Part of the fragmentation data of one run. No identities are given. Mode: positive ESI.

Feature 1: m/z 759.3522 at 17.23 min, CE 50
756.3528 100

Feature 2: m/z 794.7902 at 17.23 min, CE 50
110.0716 100
197.9458 82
224.8158 73
738.9094 95

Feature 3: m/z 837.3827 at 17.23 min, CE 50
110.0712 100
129.1026 24
228.4345 21

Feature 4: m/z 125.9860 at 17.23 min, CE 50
42.7505 38
44.6279 44
81.3555 39
108.0442 100
108.1249 43
108.3900 46
119.0931 47

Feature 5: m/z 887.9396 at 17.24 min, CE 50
1611.6572 85
1666.2307 100
1876.7395 94
2257.4004 88

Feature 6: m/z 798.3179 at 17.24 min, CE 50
789.4496 100

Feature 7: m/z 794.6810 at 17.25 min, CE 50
110.0714 100
228.4252 55
316.8121 47

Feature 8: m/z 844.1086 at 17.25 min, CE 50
654.3552 97
664.3404 42
767.4464 100

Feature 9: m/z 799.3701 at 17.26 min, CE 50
428.4136 48
654.3637 85
767.4544 100

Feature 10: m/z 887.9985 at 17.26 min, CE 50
110.0712 100
120.0807 42
590.6566 21
628.1314 26

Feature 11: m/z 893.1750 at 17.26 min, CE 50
608.3265 31
627.3215 30
654.3636 64
767.4453 100
825.4771 36
890.4138 47

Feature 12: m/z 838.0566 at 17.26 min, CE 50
110.0713 100
289.5396 40

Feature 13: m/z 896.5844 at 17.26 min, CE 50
654.3572 100
696.3611 56
767.4526 89
830.4267 66

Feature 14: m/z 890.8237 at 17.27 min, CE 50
400.1613 21
445.2089 23
467.1894 28
524.2438 21
528.2477 22
546.2614 23
553.3114 56
637.3289 34
654.3588 100
655.3598 37
656.3705 23
737.3944 20
749.4396 25
767.4423 87
768.4470 40
772.4299 30
820.4863 24
866.5061 44

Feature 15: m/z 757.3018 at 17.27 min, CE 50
453.2076 44
524.2407 38
553.3169 40
554.2809 30
636.8505 37
637.3296 64
654.3630 100
737.4039 34
750.4418 40

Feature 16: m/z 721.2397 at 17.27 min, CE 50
480.8462 100

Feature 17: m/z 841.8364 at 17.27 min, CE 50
400.1619 26
445.2076 23
467.1896 33
524.2440 27
538.2302 33
553.3088 49
637.3365 34
654.3588 100
656.3705 31
693.3804 24
724.3733 24
749.4432 36
750.4385 35
767.4441 79
768.4470 34
813.4200 25
820.4875 44
829.4563 25

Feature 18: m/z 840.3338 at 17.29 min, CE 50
654.3647 100
767.4404 92

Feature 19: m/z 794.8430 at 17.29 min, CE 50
110.0718 100
228.4321 72
442.6496 62

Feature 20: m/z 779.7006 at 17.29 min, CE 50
562.9193 100

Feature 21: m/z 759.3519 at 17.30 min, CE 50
484.0178 94
670.3643 95
707.3503 100

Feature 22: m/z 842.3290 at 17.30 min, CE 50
445.4986 41
654.3632 87
696.3759 57
704.8708 42
748.6761 53
767.4535 100
768.4618 52
772.9077 56
798.4346 60
836.9522 78

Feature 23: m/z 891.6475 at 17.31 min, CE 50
412.2187 25
554.2916 29
626.8534 26
637.3359 30
654.3590 76
655.3565 32
693.3834 37
750.4237 33
767.4445 100
768.4473 56
772.9346 31
800.2004 30
820.4639 36

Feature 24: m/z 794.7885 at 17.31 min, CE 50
93.8565 57
110.0714 100
138.8664 55
174.9474 49
527.5652 62
549.6829 53

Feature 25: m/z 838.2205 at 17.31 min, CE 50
110.0711 100
120.0810 35
129.1024 52
290.1784 30
294.1986 44
342.9196 41
490.4958 31
775.5146 38

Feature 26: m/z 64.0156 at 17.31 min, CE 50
49.4059 88
50.4754 85
52.8857 92
53.5311 100

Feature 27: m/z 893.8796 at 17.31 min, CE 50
537.4113 43
553.3151 75
654.3607 91
713.0951 49
767.4323 100
859.1057 57

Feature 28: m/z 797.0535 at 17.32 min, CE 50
400.1639 22
412.2194 24
441.1917 24
467.1858 34
524.2449 25
538.2273 34
553.3123 50
636.8434 28
637.3352 41
654.3566 100
655.3634 30
693.3911 23
693.8918 24
749.4399 30
767.4375 77
768.4449 32
772.4287 27
772.9261 30

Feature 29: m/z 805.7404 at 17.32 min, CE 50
557.4565 73
615.7339 88
729.6150 100

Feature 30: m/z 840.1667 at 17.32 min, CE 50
456.5256 93
481.4979 100

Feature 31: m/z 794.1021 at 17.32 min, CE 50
85.2669 83
127.2718 73
131.8956 77
228.4168 96
289.0063 100

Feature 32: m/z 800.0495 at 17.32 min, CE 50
430.1371 58
451.4151 52
479.7761 47
493.9164 48
707.3987 59
741.9431 58
767.4498 100

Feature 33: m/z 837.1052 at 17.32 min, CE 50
110.0713 100
129.1020 44
357.4421 24
657.8699 25

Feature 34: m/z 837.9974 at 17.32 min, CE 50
110.0714 100
120.0813 69
662.3333 50

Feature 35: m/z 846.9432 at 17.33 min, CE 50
846.8399 80
847.2458 100

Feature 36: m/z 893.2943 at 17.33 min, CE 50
597.9991 47
654.3564 100
655.3455 57
767.4461 42
772.9197 58
838.3110 52
866.4967 49
884.4760 48

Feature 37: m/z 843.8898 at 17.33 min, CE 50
400.8997 48
467.1845 45
528.1138 46
654.3539 88
767.4433 100
838.4467 52
839.1766 64

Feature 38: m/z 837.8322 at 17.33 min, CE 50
110.0717 100
120.0815 37
125.2055 30
139.8982 35

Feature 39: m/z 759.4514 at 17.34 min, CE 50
505.8165 75
654.3692 100

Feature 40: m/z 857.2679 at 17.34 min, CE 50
414.6380 69
852.4482 100

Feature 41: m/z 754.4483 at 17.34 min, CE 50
189.9277 84
189.9517 88
564.6121 97
710.2034 100

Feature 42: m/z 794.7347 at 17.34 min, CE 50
110.0715 98
241.8649 85
372.7962 91
460.7723 100

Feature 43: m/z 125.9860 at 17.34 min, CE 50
88.7178 49
108.0446 100

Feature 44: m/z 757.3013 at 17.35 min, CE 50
467.1890 48
524.2344 30
538.2211 32
553.3101 32
603.8269 35
621.3497 49
637.3322 69
654.3595 100
693.3822 44
749.4433 42

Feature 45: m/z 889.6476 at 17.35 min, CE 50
481.7088 82
805.0123 100

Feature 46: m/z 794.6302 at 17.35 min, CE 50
83.7479 91
157.4319 84
560.0802 100
729.7056 99

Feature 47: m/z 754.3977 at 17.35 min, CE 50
115.9828 95
143.9880 91
495.2648 90
680.6479 91
697.5136 100

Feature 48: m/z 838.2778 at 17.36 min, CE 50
110.0716 100
129.1024 36
140.8474 31
521.9478 32

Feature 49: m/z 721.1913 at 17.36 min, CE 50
592.3329 100

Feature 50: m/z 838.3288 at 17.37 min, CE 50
110.0712 100
120.0817 40
129.1015 46
442.1995 36
565.9781 55
675.1265 45

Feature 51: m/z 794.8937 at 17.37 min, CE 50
106.0532 81
110.0712 100
297.8610 66
320.0939 72

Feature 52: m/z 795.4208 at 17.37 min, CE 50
86.0966 81
110.0713 100
292.8202 75
395.9612 69
416.7724 73

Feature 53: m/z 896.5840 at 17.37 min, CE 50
654.3571 100
681.3552 58
767.4390 99

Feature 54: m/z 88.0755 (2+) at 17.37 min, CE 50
43.0178 30
70.0653 62
71.0494 10
77.0709 9
88.0756 100

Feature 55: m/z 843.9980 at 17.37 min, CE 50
524.2739 59
553.3044 83
654.3549 100

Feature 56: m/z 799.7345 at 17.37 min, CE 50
405.5277 62
654.3593 100
772.4395 64
797.7269 99

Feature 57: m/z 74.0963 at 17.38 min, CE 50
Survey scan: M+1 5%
46.0651 10
74.0964 100

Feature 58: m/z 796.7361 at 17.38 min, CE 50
451.2130 19
467.1881 31
476.2599 26
497.2098 26
524.2476 23
538.2249 26
553.3107 46
637.3327 23
654.3601 84
655.3547 22
656.3678 23
708.3361 21
711.3453 24
749.4512 29
750.4487 28
767.4427 100
768.4501 26
791.7399 30

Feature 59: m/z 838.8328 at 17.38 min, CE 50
110.0712 100
113.8382 20
120.0812 59
129.1027 46
307.9017 20
342.8580 19
479.6599 21

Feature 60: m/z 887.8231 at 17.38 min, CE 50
110.0715 100
126.8780 28
129.1024 48
298.0642 30

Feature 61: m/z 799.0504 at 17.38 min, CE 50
839.4666 79
871.1321 98
1003.8388 100
1698.0736 100

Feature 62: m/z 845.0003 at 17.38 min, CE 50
843.2781 100

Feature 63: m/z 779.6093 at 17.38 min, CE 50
738.6740 100

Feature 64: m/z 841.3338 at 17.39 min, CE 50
400.1615 23
467.1895 28
476.2575 22
524.2464 22
538.2271 25
553.3137 44
554.2910 21
637.3330 31
654.3577 100
655.3600 36
693.3853 26
749.4386 22
767.4394 91
768.4465 31
772.4270 26
772.9290 27
773.4266 22
820.4858 25

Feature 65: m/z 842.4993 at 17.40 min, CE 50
436.2206 39
521.2761 43
553.3091 45
654.3578 74
767.4470 100

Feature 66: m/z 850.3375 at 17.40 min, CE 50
407.4287 73
545.8502 78
573.8324 82
654.3740 88
767.4457 100
791.7864 88
827.3143 98

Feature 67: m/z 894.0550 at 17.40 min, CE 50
574.2620 79
654.3569 94
655.3641 100
766.6779 81
892.1261 100

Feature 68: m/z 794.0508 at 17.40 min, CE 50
110.0709 100
120.0808 100
133.6670 74
169.4318 70
346.0520 70

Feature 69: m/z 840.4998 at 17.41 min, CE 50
467.1888 42
485.8567 43
513.2539 39
553.3139 52
607.9733 42
637.3276 68
654.3665 100
767.4466 92
773.4374 69
820.4810 59
836.4406 48
838.6647 73

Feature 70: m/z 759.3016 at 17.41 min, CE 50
495.5718 100

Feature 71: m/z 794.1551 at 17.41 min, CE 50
196.2342 100
325.4751 100
367.7534 97
626.8733 95

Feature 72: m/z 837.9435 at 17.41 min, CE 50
106.9941 78
110.0717 100
122.0770 80
317.2475 77
568.0485 86

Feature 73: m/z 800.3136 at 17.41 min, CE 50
637.3569 100

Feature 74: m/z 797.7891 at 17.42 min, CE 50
654.3566 85
701.4517 46
721.6639 47
767.4388 100

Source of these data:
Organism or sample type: Homo sapiens (uninfected)
MS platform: Thermo Orbitrap Exploris 240
Sample: time: 8 h; treatment: vehicle (DMSO); material: red blood cells; health: uninfected; chromatography: HILIC; Atlantis Premier BEH Z-HILIC (100 x 2.1mm, 1.7um)
Data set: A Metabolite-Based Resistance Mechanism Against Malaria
